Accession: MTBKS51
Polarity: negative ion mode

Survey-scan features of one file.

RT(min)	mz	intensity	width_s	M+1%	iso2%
14.84	290.781	1.0e1	4	-	-
14.85	184.861	1.3e1	4	-	-
14.86	117.930	5.1e1	6	-	-
14.86	216.855	2.4e1	5	-	-
14.86	283.785	1.0e1	4	-	-
14.87	708.467	4.7e1	4	-	-
14.87	137.013	8.1e0	4	-	-
14.87	713.181	2.3e1	6	-	-
14.88	102.938	2.4e1	3	-	-
14.88	923.427	1.1e1	4	-	-
14.89	709.470	3.7e1	7	-	-
14.90	816.511	3.5e1	5	-	-
14.90	190.855	1.6e1	12	-	-
14.91	686.466	1.3e1	3	-	-
14.91	141.923	1.1e1	5	-	-
14.92	485.287	3.0e1	5	-	-
14.93	102.932	1.6e1	5	-	-
14.94	685.477	2.6e1	7	-	-
14.94	183.857	9.4e0	4	-	-
14.94	192.929	9.1e0	4	-	-
14.95	710.479	2.1e1	5	-	-
14.96	683.466	4.4e1	9	-	-
14.97	818.496	1.2e1	6	-	-
14.97	847.476	7.1e0	5	-	-
14.98	113.927	3.1e1	19	-	-
14.98	190.860	9.6e0	4	-	-
14.98	136.893	1.6e1	3	-	-
14.98	743.483	1.4e1	5	-	-
14.99	699.476	7.1e0	6	-	-
15.00	101.932	4.1e1	6	-	-
15.00	114.937	3.7e1	23	-	-
15.00	102.935	2.5e1	5	-	-
15.03	174.866	3.9e1	3	-	-
15.03	465.345	1.8e1	5	-	-
15.03	146.930	1.1e1	7	-	-
15.04	200.859	6.2e1	16	-	-
15.04	145.926	1.5e1	6	-	-
15.04	817.489	2.5e1	4	-	-
15.06	274.789	3.0e1	9	-	-
15.06	344.862	1.8e1	5	-	-
15.06	293.183	1.5e1	4	-	-
15.06	183.856	1.2e1	4	-	-
15.07	274.795	3.6e1	7	-	-
15.07	272.789	2.2e1	4	-	-
15.08	176.863	2.3e1	7	-	-
15.08	290.782	2.1e1	4	-	-
15.09	283.781	2.0e1	6	-	-
15.09	709.467	4.7e1	12	-	-
15.11	101.933	4.3e1	3	-	-
15.11	316.781	1.4e1	5	-	-
15.12	174.865	3.6e1	5	-	-
15.12	681.447	3.3e1	3	-	-
15.12	145.922	2.0e1	7	-	-
15.14	683.468	6.0e1	6	-	-
15.14	201.853	2.8e1	5	-	-
15.14	316.775	1.3e1	8	-	-
15.17	167.861	1.0e1	5	-	-
15.18	816.485	4.6e1	12	-	-
15.18	102.936	2.1e1	3	-	-
15.19	189.852	1.5e1	4	-	-
15.19	316.768	1.3e1	4	-	-
15.19	278.780	8.1e0	6	-	-
15.20	817.503	2.8e1	5	-	-
15.21	183.859	2.0e1	6	-	-
15.21	358.720	1.5e1	7	-	-
15.22	198.864	1.5e1	8	-	-
15.23	214.856	1.6e1	5	-	-
15.24	283.785	2.1e1	10	-	-
15.25	274.793	4.4e1	18	-	-
15.25	174.868	3.6e1	3	-	-
15.25	290.778	2.5e1	6	-	-
15.25	713.170	2.9e1	14	-	-
15.25	451.317	2.1e1	3	-	-
15.25	190.857	1.5e1	7	-	-
15.26	642.403	1.3e1	4	-	-
15.26	145.920	1.2e1	5	-	-
15.27	134.892	3.8e1	6	-	-
15.28	805.609	2.4e1	4	-	-
15.29	102.937	2.6e1	4	-	-
15.29	272.795	2.2e1	5	-	-
15.29	789.217	1.5e1	6	-	-
15.30	681.424	3.2e1	6	-	-
15.30	451.326	2.3e1	6	-	-
15.30	142.940	8.4e0	4	-	-
15.31	197.862	2.2e1	8	-	-
15.31	486.272	1.3e1	8	-	-
15.31	126.934	1.1e1	4	-	-
15.32	925.231	2.4e1	4	-	-
15.32	639.352	1.2e1	2	-	-
15.34	817.487	2.5e1	5	-	-
15.34	145.925	1.7e1	10	-	-
15.34	1119.859	1.5e1	3	-	-
15.34	109.941	9.2e0	6	-	-
15.35	817.506	2.7e1	4	-	-
15.35	348.748	1.4e1	4	-	-
15.36	795.527	4.0e1	8	-	-
15.36	174.863	3.9e1	7	-	-
15.36	684.467	2.6e1	4	-	-
15.36	925.212	2.4e1	6	-	-
15.36	198.869	1.5e1	5	-	-
